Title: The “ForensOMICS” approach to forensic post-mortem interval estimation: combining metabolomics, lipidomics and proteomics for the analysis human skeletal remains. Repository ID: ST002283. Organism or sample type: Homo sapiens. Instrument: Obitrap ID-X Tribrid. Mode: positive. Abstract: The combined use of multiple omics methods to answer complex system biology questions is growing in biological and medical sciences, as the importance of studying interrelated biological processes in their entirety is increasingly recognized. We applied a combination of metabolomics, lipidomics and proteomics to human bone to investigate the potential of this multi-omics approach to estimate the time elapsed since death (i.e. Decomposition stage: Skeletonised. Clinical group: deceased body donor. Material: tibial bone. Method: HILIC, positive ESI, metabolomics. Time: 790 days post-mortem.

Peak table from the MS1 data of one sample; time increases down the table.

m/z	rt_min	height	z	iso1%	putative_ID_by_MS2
510.4352	1.73	6.7e5	1	30
354.3360	1.73	6.5e5	1	24
513.4155	1.73	5.6e5	1	40
422.3835	1.73	5.5e5	1	26
669.4821	1.73	5.5e5	1	48
714.5708	1.73	5.2e5	1	36
554.4610	1.73	5.1e5	1	32
441.3546	1.73	4.8e5	-	-
592.4325	1.73	4.7e5	2	91
337.2001	1.73	4.7e5	1	22	C19H29O5+
347.3150	1.73	4.6e5	1	21
391.3415	1.73	3.7e5	-	-
444.3791	1.73	3.7e5	-	-
645.4901	1.74	7.9e5	1	39
689.5158	1.74	5.3e5	-	-
573.4323	1.74	5.1e5	1	35
733.5422	1.74	4.5e5	-	-
399.3077	1.74	4.1e5	-	-
412.3895	1.74	3.7e5	-	-
126.0545	1.76	7.7e5	-	-	C6H8NO2+
534.3905	1.76	3.9e5	2	56
728.5863	1.77	9.8e6	1	44
684.5600	1.77	8.7e6	1	39
640.5340	1.77	6.6e6	1	34
612.5026	1.77	5.6e6	1	33
438.3780	1.77	4.6e6	1	23
568.4766	1.77	4.2e6	1	33
524.4507	1.77	3.2e6	-	-
394.3521	1.77	3.0e6	1	22
530.3463	1.77	2.5e6	-	-
424.3625	1.77	2.1e6	1	27
333.2990	1.77	1.8e6	1	24
597.5114	1.77	1.7e6	1	19
350.3258	1.77	1.5e6	1	29
377.3257	1.77	1.5e6	1	23
380.3366	1.77	1.4e6	1	31
319.2833	1.77	1.2e6	1	21
305.2677	1.77	9.7e5	1	15
363.3097	1.77	9.3e5	1	25
452.3938	1.77	8.9e5	1	22
336.3098	1.77	8.4e5	1	18
408.3678	1.77	7.6e5	-	-
540.4455	1.77	7.6e5	1	34
658.4721	1.77	7.3e5	2	72
443.3339	1.77	7.1e5	-	-
570.4192	1.77	7.1e5	-	-
636.4585	1.77	7.0e5	2	63
614.4460	1.77	6.3e5	2	79
622.4425	1.77	6.1e5	2	46
151.0960	1.77	5.9e5	-	-
526.3935	1.77	5.8e5	-	-
578.4162	1.77	5.2e5	2	56
452.3572	1.77	5.0e5	-	-
400.3529	1.77	4.9e5	-	-
336.3251	1.77	4.7e5	-	-
600.4299	1.77	4.7e5	2	77
322.2941	1.77	4.7e5	-	-
283.2622	1.77	4.4e5	-	-	C18H35O2+
364.3415	1.77	4.4e5	-	-
584.4351	1.77	4.2e5	-	-
496.3833	1.77	4.2e5	-	-
378.3575	1.77	4.2e5	-	-
680.9864	1.77	4.1e5	-	-
772.6121	1.78	9.9e6	1	46
656.5288	1.78	5.6e6	1	37
482.4040	1.78	4.4e6	1	28
468.3883	1.78	1.8e6	-	-
291.2520	1.78	1.2e6	-	-
527.4337	1.78	1.0e6	1	14
496.4197	1.78	9.4e5	1	29
307.2468	1.78	8.0e5	1	19
328.3199	1.78	6.9e5	1	18
308.2785	1.78	5.6e5	-	-
702.4976	1.78	5.3e5	2	79
540.4087	1.78	5.2e5	-	-
644.4563	1.78	4.2e5	2	68
277.1272	1.78	4.1e5	-	-
666.4689	1.78	3.9e5	2	75
157.0489	1.78	3.9e5	-	-
421.3515	1.78	3.8e5	-	-	C23H49O6+
556.4035	1.78	3.7e5	2	101
342.2995	1.79	1.7e6	-	-	C20H40NO3+
249.2051	1.79	1.3e6	-	-
300.2887	1.79	5.2e5	1	22
702.5618	1.79	4.9e5	-	-
173.4589	1.80	6.6e5	-	-
192.1376	1.81	8.1e5	1	18	DEET, C12H17NO [M+H]+
584.4715	1.81	5.5e5	1	32
469.3915	1.81	5.2e5	-	-
746.5238	1.81	4.4e5	-	-
483.3756	1.82	1.1e7	2	56
700.5549	1.82	5.5e6	1	42
526.4298	1.82	3.4e6	-	-
570.4559	1.82	3.4e6	1	25
556.4401	1.82	1.9e6	-	-
512.4142	1.82	1.9e6	-	-
506.8928	1.82	1.1e6	-	-
293.1949	1.82	7.2e5	-	-
130.1585	1.82	6.9e5	-	-
497.3773	1.82	5.2e5	1	26
532.3835	1.82	4.6e5	-	-
724.5110	1.82	4.2e5	-	-
343.3029	1.82	4.1e5	-	-
688.4825	1.82	3.6e5	2	64
904.6904	1.83	1.7e7	1	52
860.6642	1.83	1.5e7	1	47
816.6383	1.83	1.1e7	1	48
832.6334	1.83	1.1e7	1	43
788.6073	1.83	9.6e6	1	42
744.5813	1.83	7.2e6	1	41
614.4820	1.83	2.9e6	1	33
658.5084	1.83	2.4e6	1	33
600.4666	1.83	1.5e6	-	-
644.4928	1.83	1.0e6	-	-
453.4157	1.83	9.2e5	1	26
628.4975	1.83	6.3e5	1	36
672.5242	1.83	4.8e5	1	34
716.5499	1.83	4.0e5	1	45
768.5375	1.83	3.9e5	2	101
948.7168	1.84	1.6e7	1	54
992.7428	1.84	1.1e7	1	55
876.6592	1.84	1.1e7	1	45
920.6852	1.84	7.8e6	1	49
964.7115	1.84	6.1e6	1	51
395.3626	1.84	2.8e6	1	29
702.5342	1.84	1.5e6	1	42
688.5186	1.84	8.3e5	-	-
732.5450	1.84	4.8e5	-	-
460.8469	1.84	4.5e5	-	-
217.1614	1.84	3.5e5	-	-	C12H25OS+
527.4013	1.86	2.9e7	2	59
505.3886	1.86	2.4e7	2	59
491.3730	1.86	1.1e7	1	22
469.3599	1.86	5.4e6	2	48
746.5602	1.86	9.2e5	-	-
496.8757	1.86	9.1e5	1	21
228.1951	1.86	9.1e5	-	-
995.7518	1.86	5.4e5	-	-
492.8777	1.86	4.4e5	-	-
776.5709	1.86	3.4e5	-	-
474.8623	1.87	1.0e6	2	42
518.8885	1.87	6.1e5	2	73
790.5856	1.88	4.2e5	-	-
344.2256	1.89	3.5e5	-	-
571.4271	1.90	4.0e7	2	63
549.4143	1.90	3.4e7	2	62
513.3857	1.90	1.5e7	2	67
725.5187	1.90	1.1e7	2	72
747.5316	1.90	7.6e6	2	72
491.8746	1.90	6.4e6	-	-
689.4897	1.90	5.9e6	1	29
769.5445	1.90	5.6e6	2	81
533.7163	1.90	1.9e6	-	-
437.3729	1.90	1.3e6	-	-
668.9814	1.90	1.3e6	-	-
482.8595	1.90	9.9e5	-	-
504.8727	1.90	9.2e5	-	-
690.9942	1.90	8.2e5	-	-
540.9010	1.90	5.5e5	2	87
713.0082	1.90	5.2e5	-	-
286.2368	1.90	4.8e5	-	-
144.9816	1.90	4.8e5	-	-
562.9147	1.91	5.7e5	-	-
526.8866	1.91	3.9e5	-	-
207.1584	1.92	1.4e6	-	-	C10H23O4+
584.9269	1.92	6.4e5	2	48
593.4401	1.93	4.8e7	2	70
535.3987	1.93	1.9e7	2	58
733.5160	1.93	3.8e6	2	78
791.5574	1.93	3.5e6	2	89
755.5289	1.93	2.8e6	2	83
813.5708	1.93	2.3e6	2	88
836.0850	1.93	1.4e6	-	-
534.0509	1.93	1.3e6	3	51
615.4532	1.94	4.9e7	2	68
557.4115	1.94	2.5e7	2	58
548.3917	1.94	1.8e6	3	94
563.0669	1.94	1.6e6	3	100
539.3827	1.94	9.2e5	-	-
524.3729	1.94	8.8e5	3	54
126.0545	1.94	7.7e5	-	-	C6H8NO2+
836.5864	1.94	6.6e5	-	-
735.0211	1.94	4.2e5	-	-
637.4664	1.95	5.8e7	2	70
579.4246	1.95	2.7e7	2	56
173.4600	1.95	2.2e6	-	-
778.0437	1.95	1.6e6	2	58
592.4178	1.95	1.5e6	-	-
577.7422	1.95	1.5e6	3	68
568.7331	1.95	8.3e5	-	-
607.0932	1.95	8.1e5	-	-
570.9115	1.95	7.2e5	-	-
521.3832	1.95	6.4e5	-	-
800.5580	1.95	6.1e5	-	-
593.0866	1.95	6.0e5	-	-
543.3960	1.95	5.0e5	-	-
548.8983	1.95	4.9e5	-	-
606.9393	1.95	4.7e5	-	-
673.4888	1.95	4.1e5	-	-
592.9261	1.95	3.7e5	-	-
